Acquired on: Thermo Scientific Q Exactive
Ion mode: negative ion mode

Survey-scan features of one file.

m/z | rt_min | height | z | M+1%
966.957 | 14.80 | 7.7e4 | - | -
836.976 | 14.80 | 7.1e4 | - | -
627.017 | 14.80 | 6.1e4 | - | -
741.981 | 14.80 | 5.9e4 | - | -
594.989 | 14.83 | 4.5e5 | - | -
545.972 | 14.83 | 4.3e5 | - | -
471.008 | 14.83 | 2.2e5 | - | -
390.000 | 14.83 | 1.9e5 | - | -
183.013 | 14.83 | 1.7e5 | - | -
729.973 | 14.83 | 1.7e5 | - | -
927.465 | 14.83 | 1.3e5 | - | -
432.047 | 14.83 | 9.9e4 | - | -
141.058 | 14.83 | 8.9e4 | - | -
388.272 | 14.83 | 7.9e4 | - | -
427.299 | 14.83 | 5.0e4 | - | -
512.986 | 14.85 | 4.0e5 | 2 | 37
550.618 | 14.85 | 3.1e5 | - | -
731.011 | 14.85 | 2.9e5 | - | -
511.025 | 14.85 | 2.6e5 | - | -
563.513 | 14.85 | 1.9e5 | - | -
884.955 | 14.85 | 1.9e5 | - | -
632.525 | 14.85 | 1.5e5 | - | -
471.984 | 14.85 | 7.1e4 | - | -
223.916 | 14.85 | 5.5e4 | - | -
426.736 | 14.85 | 5.3e4 | - | -
534.493 | 14.87 | 3.9e5 | - | -
554.014 | 14.87 | 3.2e5 | - | -
885.962 | 14.87 | 3.1e5 | - | -
647.971 | 14.87 | 2.2e5 | - | -
804.462 | 14.87 | 2.0e5 | - | -
82.003 | 14.87 | 2.0e5 | - | -
345.220 | 14.87 | 1.9e5 | - | -
636.017 | 14.87 | 1.9e5 | - | -
845.965 | 14.87 | 1.8e5 | - | -
676.993 | 14.87 | 1.7e5 | - | -
292.010 | 14.87 | 1.6e5 | - | -
526.987 | 14.87 | 1.6e5 | - | -
263.147 | 14.87 | 1.5e5 | - | -
756.493 | 14.87 | 1.0e5 | - | -
375.178 | 14.90 | 1.8e5 | - | -
